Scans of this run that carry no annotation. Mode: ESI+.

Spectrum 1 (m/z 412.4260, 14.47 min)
230.255	100
212.244	21
231.259	11
227.208	10
213.250	3

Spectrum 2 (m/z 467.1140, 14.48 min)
467.118	100
332.026	5
298.326	3
88.078	3
105.067	3
116.104	3
130.132	2
225.978	2
286.317	2
364.170	2
226.978	2
181.093	2
90.028	2
345.165	2
192.008	2
305.057	2
230.258	2
387.306	2
111.033	2
81.072	1
268.277	1
270.295	1
136.047	1
258.256	1
93.077	1
231.256	1
244.175	1
269.268	1

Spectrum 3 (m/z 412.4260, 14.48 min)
230.255	100
212.243	25
231.258	15
227.209	8
213.249	5
95.089	4
394.419	3
226.220	3

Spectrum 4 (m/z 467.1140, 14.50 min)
467.114	100
214.022	4
298.318	3
91.063	2
147.068	2
110.106	2
77.045	2
451.379	2
228.178	2
294.083	2
433.195	2
447.338	2
109.108	2
184.216	2
385.290	2
81.077	1
139.074	1
167.994	1
284.292	1
373.242	1
216.021	1
234.858	1
252.969	1
200.246	1
209.032	1
299.320	1
312.154	1
420.175	1

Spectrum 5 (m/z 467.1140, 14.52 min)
467.114	100
299.327	14
108.981	12
343.338	8
380.144	8
95.090	7
270.296	7
298.312	7
399.236	7
284.277	6
135.082	6
390.190	6
67.062	6
247.040	6
98.006	5
215.259	5
298.871	5
367.237	5
95.079	5
133.104	5
140.980	5
184.948	5
417.038	5
88.086	5
88.112	5
201.256	5
95.085	5
100.119	5

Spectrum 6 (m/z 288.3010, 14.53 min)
88.080	100
70.070	60
106.091	53
288.301	36
102.094	30
253.011	10
270.283	10
68.053	9
189.148	8
222.944	8
89.086	8
250.974	8
150.077	6
107.094	5
244.283	5
205.029	5
103.100	4
191.111	4
245.203	4
272.296	4
249.005	4
107.049	4
202.167	4
133.024	3
57.073	3
235.068	3
71.070	3
220.963	3

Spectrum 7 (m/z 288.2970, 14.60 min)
88.079	100
70.069	92
106.090	73
288.297	53
222.941	14
89.083	14
175.104	10
250.982	9
270.281	9
158.062	8
270.299	8
149.091	7
115.096	7
107.089	6
85.107	6
226.263	6
134.989	5
179.006	5
247.007	5
60.055	5
58.966	4
227.268	4
207.034	4
75.033	4
105.063	4
150.075	4
216.113	4
108.083	4

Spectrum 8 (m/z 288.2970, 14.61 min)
106.089	100
88.079	100
70.070	65
288.298	31
150.066	22
248.989	22
250.978	21
250.000	20
270.293	19
151.078	18
71.087	11
120.082	10
107.097	10
102.095	9
102.088	8
120.007	8
195.006	7
196.869	7
107.047	7
223.040	7
258.133	6
124.995	6
125.081	6
207.021	6
225.024	6
243.081	6
244.181	6
85.105	5

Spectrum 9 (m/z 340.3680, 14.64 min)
340.372	100
88.080	31
102.095	21
116.110	18
150.081	15
83.088	15
74.063	14
299.128	12
95.090	11
79.057	11
71.089	10
93.075	10
130.124	9
57.031	9
102.088	8
97.107	8
322.316	7
172.174	7
123.078	6
85.059	6
105.076	6
139.114	6
222.236	6
96.098	5
70.068	5
203.185	5
116.057	4
135.123	4

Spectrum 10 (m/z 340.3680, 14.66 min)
340.371	100
88.077	49
102.097	43
172.171	15
296.303	12
141.140	12
69.070	12
74.060	12
100.080	12
250.990	11
83.050	10
94.082	10
107.085	10
79.055	8
298.322	8
216.090	7
125.098	7
282.045	7
121.915	7
74.067	6
211.140	6
55.060	6
97.107	6
55.020	6
95.088	6
117.112	6
72.048	6
240.234	6

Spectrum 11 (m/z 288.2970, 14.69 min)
88.080	100
106.091	77
70.069	38
270.305	15
102.101	13
270.282	13
244.275	9
205.034	8
245.247	6
249.091	6
85.103	6
178.977	5
123.058	5
104.093	4
179.015	4
130.969	4
122.074	4
227.266	4
124.093	3
157.103	3
222.984	3
264.991	3
248.993	3
183.044	3
222.957	3
71.092	3
129.051	3
133.079	3

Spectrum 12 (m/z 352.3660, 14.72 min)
352.367	100
86.100	31
156.146	2
140.113	1
112.078	1
270.065	1

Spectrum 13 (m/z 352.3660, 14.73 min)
352.367	100
86.100	27
142.126	2
156.145	2
140.110	1
95.087	1
87.095	1
154.123	1
84.088	1

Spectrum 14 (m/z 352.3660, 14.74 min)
352.367	100
86.100	27
156.143	2
142.129	2
140.113	2
87.104	1
95.089	1
69.073	1
170.161	1
84.082	1
112.079	1

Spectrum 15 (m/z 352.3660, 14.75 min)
352.367	100
86.100	33
142.128	2
156.144	2
112.078	2
87.103	2
140.112	1
84.086	1
95.088	1

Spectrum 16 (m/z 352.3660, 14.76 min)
352.367	100
86.101	30
156.143	2
140.113	2
87.105	2
142.129	2
84.083	1
112.082	1
271.057	1
95.091	1
170.157	1

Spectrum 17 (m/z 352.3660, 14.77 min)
352.367	100
86.101	34
156.144	2
140.112	2
142.127	1
84.084	1
212.012	1
270.071	1
154.032	1
170.987	1
112.081	1
87.102	1

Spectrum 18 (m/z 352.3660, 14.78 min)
352.367	100
86.101	24
156.143	3
142.128	2
87.102	1
250.978	1
79.057	1
81.078	1
84.083	1
69.073	1
212.015	1
112.081	1
109.105	1
143.134	1
213.010	1
157.151	1
206.020	1

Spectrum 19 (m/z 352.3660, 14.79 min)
352.367	100
86.101	21
156.143	2
285.913	2
80.063	2
142.126	2
140.111	2
85.105	1
87.105	1
270.072	1
188.014	1
247.910	1
170.983	1
122.066	1
212.010	1
268.985	1
67.062	1
84.087	1
213.003	1
127.101	1
81.070	1
161.123	1
201.093	1
84.049	1
282.289	1
182.190	1
182.160	1
222.093	1

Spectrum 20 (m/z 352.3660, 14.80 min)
352.367	100
86.101	29
156.144	4
81.073	2
84.085	2
267.996	2
140.108	2
112.079	1
170.161	1
198.190	1
225.034	1
188.014	1
142.123	1
212.002	1
87.106	1
132.973	1
213.004	1
270.084	1
212.064	1
229.026	1
284.320	1
95.086	1
170.985	1
196.181	1
251.098	1
97.058	1

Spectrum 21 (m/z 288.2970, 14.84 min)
88.079	100
106.089	80
70.069	65
244.261	8
110.990	6
85.090	6
91.060	6
270.288	6
148.118	6
252.958	6
107.074	5
249.012	4
120.066	4
71.090	4
199.097	4
150.990	4
271.283	4
274.169	4
86.063	4
102.094	4
160.058	4
71.084	3
112.114	3
151.128	3
151.868	3
152.075	3
233.167	3
273.297	3

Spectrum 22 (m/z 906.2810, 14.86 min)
341.027	100
221.092	60
281.059	53
355.081	46
267.006	28
147.071	26
342.028	20
207.040	16
149.051	13
429.099	12
400.996	11
356.082	10
282.061	9
73.051	8
222.094	8
326.976	8
268.990	8
343.024	6
415.049	6
225.050	6
324.996	5
209.018	4
430.103	4
359.034	4
401.994	4
283.060	4
268.007	4
223.091	3

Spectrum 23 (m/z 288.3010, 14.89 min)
88.080	100
106.091	74
288.297	38
70.070	34
270.282	24
102.096	11
89.081	8
71.090	7
166.110	7
68.054	7
136.091	7
250.990	7
210.121	6
125.097	5
132.060	5
170.804	5
226.256	5
222.943	4
133.021	4
83.064	4
107.094	4
87.066	4
271.288	4
141.072	4
205.015	4
227.271	4
243.112	4
57.076	4

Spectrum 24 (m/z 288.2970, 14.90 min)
88.079	100
288.298	57
106.091	54
70.067	12
107.096	7
222.975	6
85.102	5
271.291	4
270.281	4
102.095	4
57.069	3
135.092	3
248.994	3
224.926	3
227.256	3
236.009	3
100.961	3
150.072	3
163.064	3
84.044	3
249.010	3
100.073	2
85.085	2
86.066	2
121.920	2
133.020	2
195.102	2
252.962	2

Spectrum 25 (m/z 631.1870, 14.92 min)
631.186	100
269.005	1
345.029	1
541.351	1
296.141	1
513.393	1
589.197	1
291.095	1
481.481	1
227.022	1
401.182	1
211.031	1
539.364	1
268.026	1
370.041	1
624.310	1
163.118	1
268.013	1
147.087	1
357.058	1
271.003	1
473.510	1

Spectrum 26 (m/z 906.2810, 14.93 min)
341.028	100
281.060	63
221.092	60
355.081	47
267.008	27
147.071	25
207.039	22
342.029	18
149.050	16
400.994	14
429.099	13
356.082	11
282.060	10
326.976	10
222.091	8
73.051	7
268.990	7
343.026	5
324.995	5
268.010	4
415.048	4
225.052	4
401.994	4
430.096	4
209.022	4
359.037	3
357.078	3
148.073	3

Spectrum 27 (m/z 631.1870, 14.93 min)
631.186	100
73.050	2
268.997	2
330.362	1
559.852	1
229.050	1
492.120	1
74.054	1
513.387	1
590.629	1
284.057	1
481.118	1
419.958	1
541.396	1
578.716	1

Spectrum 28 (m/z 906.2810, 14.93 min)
341.028	100
281.060	61
221.091	58
355.079	48
147.071	24
267.008	23
207.039	19
342.030	18
149.050	14
429.102	13
400.995	11
356.079	10
282.058	9
326.975	8
222.092	7
343.024	7
268.988	6
73.050	6
324.996	5
268.010	5
359.034	4
209.022	4
225.051	4
357.081	3
285.018	3
415.043	3
430.101	3
283.060	3

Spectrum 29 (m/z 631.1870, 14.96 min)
631.190	100
286.952	6
615.388	3
283.058	3
252.161	2
346.019	2
598.597	2
81.073	2
410.091	1
155.106	1
419.277	1
522.413	1
124.112	1
602.141	1
223.070	1
491.052	1
109.102	1
293.235	1
466.276	1
423.313	1
444.356	1
143.010	1
143.090	1
184.109	1
317.214	1
463.385	1
541.392	1
285.049	1

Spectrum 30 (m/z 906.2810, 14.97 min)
341.028	100
281.060	70
221.092	61
355.082	55
147.071	27
267.008	27
207.040	24
342.026	21
149.050	17
429.098	14
400.997	13
356.083	11
326.977	10
282.062	10
222.093	8
73.050	8
268.990	7
343.025	7
324.999	6
415.047	6
225.050	6
268.007	5
357.079	4
209.019	4
283.058	4
359.041	4
299.068	3
285.019	3

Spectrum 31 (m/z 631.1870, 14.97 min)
631.190	100
545.440	4
306.086	3
109.107	3
343.031	3
95.089	3
539.382	3
625.664	3
252.159	3
208.053	2
486.318	2
509.244	2
545.198	2
282.046	2
357.081	2
282.058	2
108.086	2
388.308	2
407.271	2
441.328	2
491.365	2
586.490	2
210.045	1
528.487	1
197.048	1
295.004	1
389.247	1
541.367	1

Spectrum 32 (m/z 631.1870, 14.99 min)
631.187	100
282.057	26
431.207	18
390.293	18
464.861	18
174.137	15
305.140	14
585.482	13
390.311	13
615.529	13
173.145	11
437.336	11
303.073	10
457.222	10
405.150	10
81.076	9
100.079	9
283.049	9
357.374	8
108.095	8
292.096	8
91.059	8
466.178	8
395.179	7
78.036	7
199.106	7
317.242	7
539.458	7

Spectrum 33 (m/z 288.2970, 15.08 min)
88.080	100
106.090	55
288.295	35
70.069	27
102.095	19
178.995	10
249.001	8
178.972	7
270.286	6
85.107	6
125.092	5
129.076	5
229.179	5
109.072	5
222.935	4
106.111	4
150.062	4
103.098	3
107.066	3
270.974	3
203.006	3
148.092	3
247.821	3
147.101	3
244.273	3
255.134	3
123.083	3
205.027	3

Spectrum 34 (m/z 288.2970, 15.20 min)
106.091	100
88.080	91
288.297	49
70.069	29
89.081	13
102.094	12
250.970	7
270.285	7
205.145	7
57.076	6
248.992	6
93.071	6
229.111	4
243.305	4
107.987	4
114.100	4
124.095	4
118.097	4
215.088	4
85.103	4
69.049	3
107.099	3
133.105	3
176.990	3
150.068	3
204.098	3
252.955	3
82.057	3

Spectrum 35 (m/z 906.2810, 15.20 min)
341.028	100
221.092	65
281.060	64
355.079	53
267.008	25
147.071	23
207.038	22
342.028	17
149.049	14
429.102	13
400.995	12
282.060	10
356.081	9
343.022	8
326.977	8
222.093	7
73.051	7
268.007	6
209.021	5
324.995	5
268.991	5
357.075	5
283.056	5
225.050	4
415.046	4
148.072	3
223.086	3
359.041	3

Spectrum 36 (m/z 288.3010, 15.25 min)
88.080	100
106.090	49
288.297	45
70.069	23
102.097	16
80.940	12
148.104	5
71.070	5
86.064	5
71.087	4
249.000	3
160.111	3
203.012	3
123.914	3
107.092	3
193.000	3
79.059	3
178.988	3
191.096	2
195.109	2
270.295	2
103.052	2
252.951	2
270.277	2
72.089	2
240.948	2
81.046	2
89.079	2

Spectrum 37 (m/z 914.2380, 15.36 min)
914.235	100
912.237	3

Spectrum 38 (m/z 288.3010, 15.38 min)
88.078	100
106.091	93
288.298	43
70.069	35
250.973	21
102.094	18
270.286	15
178.969	10
249.002	8
205.021	7
71.086	5
130.120	5
85.101	4
262.103	4
260.134	4
151.033	4
149.094	3
80.055	3
119.001	3
207.002	3
224.913	3
132.085	3
150.065	3
84.051	3
148.093	3
87.916	3
95.056	3
165.121	3

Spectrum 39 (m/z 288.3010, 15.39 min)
88.080	100
288.297	66
70.068	59
106.093	50
70.061	22
250.974	20
270.292	16
85.107	11
206.990	9
252.960	9
102.100	7
271.298	6
243.131	6
152.032	5
79.047	5
231.116	4
244.203	4
203.043	4
188.952	4
178.070	4
71.087	3
169.135	3
196.002	3
71.069	3
87.050	3
101.084	3
125.060	3
260.103	3

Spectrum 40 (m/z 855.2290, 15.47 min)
855.226	100
838.790	2
839.749	1
357.061	1

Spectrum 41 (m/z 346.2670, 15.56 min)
346.266	100
149.035	48
162.043	27
150.041	10
163.046	5
109.016	4
148.029	3
136.027	3
117.063	2
176.059	2
164.041	1
151.030	1
204.093	1

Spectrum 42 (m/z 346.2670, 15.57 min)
346.266	100
149.035	52
162.043	27
150.041	10
109.016	4
163.046	3
148.026	3
136.027	3
176.059	2
151.033	1

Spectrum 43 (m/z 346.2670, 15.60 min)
346.266	100
149.035	52
162.043	30
150.040	10
136.027	4
109.015	4
163.046	4
148.027	2
151.032	2
117.062	2
176.059	2
204.094	1

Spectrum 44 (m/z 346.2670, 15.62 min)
346.267	100
149.035	46
162.043	24
150.041	10
109.015	4
148.027	3
136.028	2
163.050	2
176.059	2
117.062	1
151.030	1

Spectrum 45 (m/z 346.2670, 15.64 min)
346.266	100
149.035	42
162.043	26
150.040	9
163.046	5
148.027	4
109.016	4
136.027	3
176.058	2
151.048	2
210.016	2

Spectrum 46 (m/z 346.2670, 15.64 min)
346.266	100
149.035	39
162.043	20
150.041	8
136.023	4
148.026	3
163.048	3
151.032	3
176.059	2
109.016	2
210.018	2
218.107	1
117.055	1

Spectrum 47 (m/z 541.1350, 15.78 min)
541.136	100
283.057	1
320.272	1

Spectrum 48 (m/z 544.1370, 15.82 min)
543.135	100
544.135	65
543.196	1

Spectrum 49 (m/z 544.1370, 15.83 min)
543.134	100
544.134	65
543.202	1

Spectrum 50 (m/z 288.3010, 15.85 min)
88.081	100
106.091	69
70.070	30
288.299	28
248.993	12
102.097	11
223.037	9
270.288	7
247.145	6
71.090	6
165.077	5
250.009	5
204.012	5
205.017	5
190.122	4
220.953	4
225.014	4
226.275	4
68.050	4
84.080	4
105.075	3
214.130	3
258.168	3
69.075	3
165.007	3
192.991	3
71.077	3
203.012	3

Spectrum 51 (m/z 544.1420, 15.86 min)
543.134	100
544.135	62
